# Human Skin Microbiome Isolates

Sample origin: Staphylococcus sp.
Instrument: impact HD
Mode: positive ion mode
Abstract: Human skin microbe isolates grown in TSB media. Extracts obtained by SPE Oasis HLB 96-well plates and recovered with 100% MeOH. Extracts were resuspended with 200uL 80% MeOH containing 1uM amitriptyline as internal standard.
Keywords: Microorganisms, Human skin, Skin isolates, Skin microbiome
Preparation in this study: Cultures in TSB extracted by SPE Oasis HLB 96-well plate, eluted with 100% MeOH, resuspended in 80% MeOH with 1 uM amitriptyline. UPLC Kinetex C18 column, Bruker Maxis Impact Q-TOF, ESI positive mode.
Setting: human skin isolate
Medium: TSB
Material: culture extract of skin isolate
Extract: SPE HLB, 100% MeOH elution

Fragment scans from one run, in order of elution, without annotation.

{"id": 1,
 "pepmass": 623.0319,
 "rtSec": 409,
 "peak_mz": [540.004,623.032,477.985,558.015,475.989,393.963,455.982,413.970,331.944,415.965,541.006,351.951,289.929,457.978],
 "int": [100,99,40,34,23,21,18,14,12,11,10,8,7,6]}

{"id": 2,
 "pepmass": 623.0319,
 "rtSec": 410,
 "peak_mz": [540.004,623.032,477.986,558.015,475.990,393.963,455.983,415.967,413.970,331.944,541.008,351.950,289.930,353.945],
 "int": [100,93,38,33,22,22,19,15,13,12,10,8,7,6]}

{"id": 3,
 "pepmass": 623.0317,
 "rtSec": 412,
 "peak_mz": [540.004,623.032,477.986,558.015,393.963,475.989,455.983,413.970,415.966,331.944,541.006,351.950,457.979,289.932],
 "int": [100,90,35,32,22,20,18,12,12,10,9,7,7,5]}

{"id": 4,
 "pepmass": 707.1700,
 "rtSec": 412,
 "peak_mz": [707.170,194.982,357.057,355.057,356.062,223.046,361.019,301.051,225.045,537.486,360.018,284.999,509.456,359.023],
 "int": [100,24,11,8,8,8,5,5,4,4,4,4,4,4]}

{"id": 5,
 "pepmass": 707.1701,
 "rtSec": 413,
 "peak_mz": [707.170,194.983,357.060,355.062,356.062,299.048,301.050,284.997,359.018,223.046,361.018,286.994,360.022,510.456],
 "int": [100,25,14,8,7,7,6,5,5,5,5,4,4,4]}

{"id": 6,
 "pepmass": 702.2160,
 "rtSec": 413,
 "peak_mz": [194.983,355.061,359.019,299.049,223.045,356.061,284.997,429.084,509.450,371.092,357.058,341.008,225.026,360.019],
 "int": [100,95,53,43,39,38,36,27,26,25,24,20,20,18]}

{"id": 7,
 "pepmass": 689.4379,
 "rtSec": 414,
 "peak_mz": [194.983,495.441,689.441,686.442,496.440,355.065,284.997,359.022,517.423,361.016,195.987,223.043,357.056,521.457],
 "int": [100,22,12,11,8,6,5,5,5,5,5,4,4,4]}

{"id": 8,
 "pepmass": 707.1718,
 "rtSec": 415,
 "peak_mz": [707.170,194.983,357.060,355.061,356.061,299.049,361.018,223.045,360.018,510.461,359.018,301.047,431.080,358.059],
 "int": [100,22,10,9,9,8,6,6,5,4,4,4,3,3]}

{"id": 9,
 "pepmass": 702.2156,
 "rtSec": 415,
 "peak_mz": [194.983,355.061,299.049,359.021,223.046,356.061,284.998,509.452,371.093,357.059,429.083,360.021,225.027,300.051],
 "int": [100,86,43,42,38,32,25,22,21,19,16,15,14,12]}

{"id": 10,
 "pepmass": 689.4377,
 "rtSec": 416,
 "peak_mz": [194.984,495.439,686.440,689.442,496.444,355.065,284.997,357.061,359.018,521.450,517.428,223.046,195.986,687.442],
 "int": [100,20,13,11,10,6,6,5,5,5,4,4,4,3]}

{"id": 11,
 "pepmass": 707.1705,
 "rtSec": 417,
 "peak_mz": [707.170,194.983,357.059,356.062,509.457,301.045,510.458,299.048,704.456,355.062,223.046,360.022,359.019,343.009],
 "int": [100,57,13,9,8,8,8,7,6,6,6,6,4,4]}

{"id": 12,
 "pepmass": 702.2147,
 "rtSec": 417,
 "peak_mz": [194.983,355.061,509.452,359.020,299.049,284.997,223.047,356.062,510.456,429.085,357.058,341.004,300.048,371.089],
 "int": [100,34,19,18,15,12,11,11,10,7,6,5,5,5]}

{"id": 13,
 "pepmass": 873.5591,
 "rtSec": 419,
 "peak_mz": [873.561,194.983,645.352,703.454,704.458,725.436,299.244,631.341,509.443,646.357,353.166,617.318,510.457,711.418],
 "int": [100,5,5,3,2,2,2,2,2,2,1,1,1,1]}

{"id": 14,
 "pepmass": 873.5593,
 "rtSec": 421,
 "peak_mz": [873.558,194.983,631.327,703.456,645.337,509.456,704.467,299.247,711.426,198.950,510.462,725.421],
 "int": [100,10,6,5,4,3,3,2,2,2,2,2]}

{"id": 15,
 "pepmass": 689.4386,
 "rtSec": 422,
 "peak_mz": [194.983,686.443,495.436,689.433,517.416,687.439,496.441,176.972,687.487,137.105,195.988,123.088,109.071,211.186],
 "int": [100,34,20,12,10,9,8,7,5,5,4,3,3,3]}

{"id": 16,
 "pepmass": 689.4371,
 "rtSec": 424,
 "peak_mz": [194.983,686.442,495.441,689.441,496.439,195.985,687.442,517.411,521.457,111.085,685.434,137.106,176.972,551.494],
 "int": [100,41,19,13,8,7,7,5,4,3,3,3,3,3]}

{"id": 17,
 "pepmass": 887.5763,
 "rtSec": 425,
 "peak_mz": [887.575,645.347,646.354,194.982,299.243,725.446,198.952,300.245,647.352,524.478],
 "int": [100,6,2,1,1,1,1,1,1,1]}

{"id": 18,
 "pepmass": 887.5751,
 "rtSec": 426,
 "peak_mz": [887.575,645.346,646.347,299.245,300.250,725.440,509.453,145.024],
 "int": [100,6,2,2,1,1,1,1]}

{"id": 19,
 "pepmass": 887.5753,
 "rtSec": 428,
 "peak_mz": [887.576,645.347,646.351,299.246,725.431,300.250,647.348],
 "int": [100,7,2,2,1,1,1]}

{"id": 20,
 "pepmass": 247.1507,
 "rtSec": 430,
 "peak_mz": [124.059,148.063,165.091,120.052,107.031,125.060,189.093,154.050],
 "int": [100,19,12,9,8,6,3,3]}

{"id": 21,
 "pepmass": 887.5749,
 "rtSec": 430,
 "peak_mz": [887.576,645.347,631.328,725.434,524.469,509.453,646.357,194.981,299.252,365.094,523.468,659.365,314.263,510.480],
 "int": [100,4,2,1,1,1,1,1,1,1,1,1,1,1]}

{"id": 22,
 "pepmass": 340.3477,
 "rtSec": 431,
 "peak_mz": [340.348,102.060,88.043,116.079,83.052,256.249,85.069,95.053,86.027,130.096,100.043,172.148,186.165,163.124],
 "int": [100,4,4,3,2,2,2,1,1,1,1,1,1,1]}

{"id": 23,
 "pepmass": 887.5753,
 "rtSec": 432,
 "peak_mz": [887.575,645.346,646.353,631.328,299.247,725.438,509.449,524.464,659.369,647.362,632.350,194.984,660.358],
 "int": [100,7,3,2,2,1,1,1,1,1,1,1,1]}

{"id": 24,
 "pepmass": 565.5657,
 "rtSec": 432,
 "peak_mz": [310.299,282.267,311.302,299.292,283.271,327.326,281.281,309.315,565.563,284.286,328.335,300.298,312.311],
 "int": [100,94,32,22,19,18,17,17,5,4,4,4,4]}

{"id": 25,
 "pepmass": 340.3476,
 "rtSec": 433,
 "peak_mz": [340.348,88.042,102.061,116.079,135.091,256.248,172.147,158.131,144.114,81.036,85.067,214.199,83.053,97.070],
 "int": [100,8,7,4,2,2,2,2,1,1,1,1,1,1]}

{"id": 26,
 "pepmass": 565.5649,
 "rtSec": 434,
 "peak_mz": [310.299,282.266,283.269,299.294,311.303,309.315,281.283,327.327,284.281,300.299,312.314,328.330,565.565],
 "int": [100,97,24,23,19,18,17,17,7,5,4,4,4]}

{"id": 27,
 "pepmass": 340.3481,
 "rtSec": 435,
 "peak_mz": [340.348,102.060,88.042,256.249,135.091,83.053,121.071,74.026,107.057,114.062,100.044,125.068,338.328,170.132],
 "int": [100,5,4,4,3,3,3,2,2,2,2,2,2,1]}

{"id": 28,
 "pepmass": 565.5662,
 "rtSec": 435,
 "peak_mz": [310.300,282.266,311.304,283.270,299.294,327.326,309.314,281.282,565.565,300.293,312.311,328.331],
 "int": [100,97,24,24,21,19,19,14,5,3,3,3]}

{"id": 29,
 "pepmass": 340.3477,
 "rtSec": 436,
 "peak_mz": [340.347,88.043,102.061,116.078,130.098,256.249,144.115,111.049,97.032,83.052,163.010,135.091,74.025,97.071],
 "int": [100,4,4,3,2,2,1,1,1,1,1,1,1,1]}

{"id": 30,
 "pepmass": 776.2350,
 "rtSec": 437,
 "peak_mz": [355.061,299.050,223.046,359.019,356.062,371.092,357.060,429.083,284.998,300.051,372.094,360.021,281.038,225.027],
 "int": [100,44,38,38,37,24,23,20,19,15,13,12,12,10]}

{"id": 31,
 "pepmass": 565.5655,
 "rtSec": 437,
 "peak_mz": [282.266,310.299,283.268,311.303,281.281,309.315,327.325,299.293,565.565,328.330,300.298,284.281,312.309],
 "int": [100,95,23,20,18,17,17,17,5,5,4,4,3]}

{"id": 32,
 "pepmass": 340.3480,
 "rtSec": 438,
 "peak_mz": [340.347,338.335,88.043,83.049,95.054,102.061,256.248,107.055,97.069,139.085,205.175],
 "int": [100,6,6,5,5,5,4,3,3,3,2]}

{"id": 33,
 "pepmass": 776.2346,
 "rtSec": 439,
 "peak_mz": [355.061,299.049,359.018,356.061,223.046,371.092,429.080,357.062,225.026,284.996,300.051,360.020,430.082,281.040],
 "int": [100,46,39,28,27,20,19,18,16,16,14,10,10,9]}

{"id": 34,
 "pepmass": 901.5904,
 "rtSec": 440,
 "peak_mz": [901.589,645.347,659.367,646.347,647.345,899.584,660.380,726.440,145.025,313.269,725.444],
 "int": [100,6,3,2,1,1,1,1,1,1,1]}

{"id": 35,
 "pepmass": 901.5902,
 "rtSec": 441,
 "peak_mz": [901.590,645.346,659.363,646.351,538.493,299.252,660.366,725.442,194.982,300.250],
 "int": [100,7,4,1,1,1,1,1,1,1]}

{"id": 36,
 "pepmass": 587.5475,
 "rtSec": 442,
 "peak_mz": [587.547,558.017,586.044,475.996,585.440,455.977],
 "int": [100,14,5,4,3,3]}

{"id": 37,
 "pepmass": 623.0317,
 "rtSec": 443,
 "peak_mz": [540.004,623.032,477.985,558.015,475.990,393.963,455.983,413.972,415.966,331.943,541.007,351.951,289.931,457.979],
 "int": [100,93,38,33,24,24,21,14,13,12,9,9,7,6]}

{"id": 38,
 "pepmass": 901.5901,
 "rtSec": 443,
 "peak_mz": [901.591,645.349,659.361,646.356,538.494,314.265,299.254,725.439,313.264,539.492,647.370,660.364,617.305],
 "int": [100,6,3,2,1,1,1,1,1,1,1,1,1]}

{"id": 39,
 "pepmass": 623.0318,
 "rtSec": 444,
 "peak_mz": [540.005,623.032,477.985,558.015,393.964,475.990,455.983,413.969,415.967,331.943,541.006,351.950,289.930,457.978],
 "int": [100,79,36,30,24,24,20,15,13,12,10,9,7,6]}

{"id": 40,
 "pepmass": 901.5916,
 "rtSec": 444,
 "peak_mz": [901.591,659.365,645.352,646.337,631.323,725.438,313.262,198.956,347.085],
 "int": [100,5,5,2,2,2,1,1,1]}

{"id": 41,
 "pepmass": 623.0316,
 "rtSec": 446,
 "peak_mz": [540.004,623.031,477.985,558.016,393.963,475.989,455.983,413.970,415.966,331.944,541.007,351.951,289.930,457.978],
 "int": [100,92,40,36,25,24,24,18,14,14,11,10,8,7]}

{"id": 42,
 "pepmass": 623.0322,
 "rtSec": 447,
 "peak_mz": [540.004,623.032,477.985,558.013,393.963,475.990,455.984,413.971,331.944,415.966,351.950,541.006,289.932,457.980],
 "int": [100,89,40,37,25,24,20,15,14,13,10,10,8,7]}

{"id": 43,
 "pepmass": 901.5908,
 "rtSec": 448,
 "peak_mz": [901.591,659.358,645.339,194.983,660.369,198.957,238.952,313.270,646.348],
 "int": [100,5,5,3,3,2,2,2,2]}

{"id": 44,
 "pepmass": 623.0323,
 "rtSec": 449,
 "peak_mz": [540.004,623.032,477.986,558.016,475.990,393.964,455.982,413.970,415.966,331.943,289.931,351.950,541.007,457.978],
 "int": [100,86,40,34,25,23,19,15,15,13,10,10,8,6]}

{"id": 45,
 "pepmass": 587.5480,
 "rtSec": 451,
 "peak_mz": [587.548,558.016,476.004,190.883,586.041,184.869,437.183,437.224],
 "int": [100,7,2,2,2,2,2,1]}

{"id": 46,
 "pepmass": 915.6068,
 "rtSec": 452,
 "peak_mz": [915.608,645.345,673.375,646.347,674.382,299.251],
 "int": [100,10,3,2,2,1]}

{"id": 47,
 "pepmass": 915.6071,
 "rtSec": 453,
 "peak_mz": [915.606,645.347,673.385,327.282],
 "int": [100,3,3,2]}

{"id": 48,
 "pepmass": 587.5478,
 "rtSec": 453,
 "peak_mz": [587.548,558.017,586.047,437.184],
 "int": [100,11,6,3]}

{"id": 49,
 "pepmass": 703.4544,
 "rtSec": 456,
 "peak_mz": [194.983,703.454,509.453,510.456,195.987,176.971,532.437,531.436],
 "int": [100,20,16,7,4,3,2,2]}

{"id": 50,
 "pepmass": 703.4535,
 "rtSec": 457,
 "peak_mz": [194.983,509.454,703.455,510.456,195.987,531.435,176.971,532.443,95.055,511.455],
 "int": [100,18,16,7,4,4,4,2,2,2]}

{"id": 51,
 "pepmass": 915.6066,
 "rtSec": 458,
 "peak_mz": [915.605,856.213,645.345,857.210,855.213,706.947,631.327,646.347,673.363],
 "int": [100,5,4,4,4,3,3,3,3]}

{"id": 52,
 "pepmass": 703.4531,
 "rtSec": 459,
 "peak_mz": [194.983,509.454,703.454,510.458,531.436,195.988,176.970,123.090],
 "int": [100,18,14,8,6,4,3,2]}

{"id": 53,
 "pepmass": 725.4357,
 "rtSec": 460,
 "peak_mz": [725.435,198.955,685.432,216.969,283.253,686.445,475.237,284.252,190.886,176.969,199.959,409.171,483.204,497.236],
 "int": [100,75,23,10,9,8,6,6,6,6,5,5,5,5]}

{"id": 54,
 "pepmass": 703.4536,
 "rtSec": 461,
 "peak_mz": [194.983,509.452,703.454,510.458,531.436,195.987,511.459],
 "int": [100,20,13,8,4,3,2]}

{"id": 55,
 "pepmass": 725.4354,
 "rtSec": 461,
 "peak_mz": [725.434,198.954,685.441,216.967,686.438,648.560,176.970,649.555,283.249,723.451,311.281,651.399,475.240,284.258],
 "int": [100,80,25,12,11,11,9,7,6,5,5,5,4,4]}

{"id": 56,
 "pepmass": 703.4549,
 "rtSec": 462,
 "peak_mz": [194.983,703.455,509.453,510.454,531.436,195.987,95.053,511.458,196.986],
 "int": [100,19,17,7,5,5,3,2,2]}

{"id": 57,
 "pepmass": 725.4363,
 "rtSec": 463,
 "peak_mz": [725.433,198.954,685.439,216.965,648.556,461.234,497.225,341.259,686.443,483.209,723.518,687.444,176.967,649.558],
 "int": [100,96,17,11,10,7,7,6,5,4,4,4,4,4]}

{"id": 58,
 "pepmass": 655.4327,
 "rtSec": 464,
 "peak_mz": [460.291,655.432,461.295,445.268,462.298,244.112,446.271,255.119,443.285,255.218,228.133,478.301,297.265,447.273],
 "int": [100,99,38,37,9,8,7,7,5,4,4,3,3,3]}

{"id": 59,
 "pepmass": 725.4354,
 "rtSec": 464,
 "peak_mz": [725.436,198.955,216.966,685.443,686.437,648.550,475.235,190.883,723.461,194.986,497.208,287.180,484.216,355.278],
 "int": [100,68,13,13,8,7,7,5,4,4,4,4,4,3]}

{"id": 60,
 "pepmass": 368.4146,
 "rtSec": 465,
 "peak_mz": [368.417,284.991],
 "int": [100,2]}
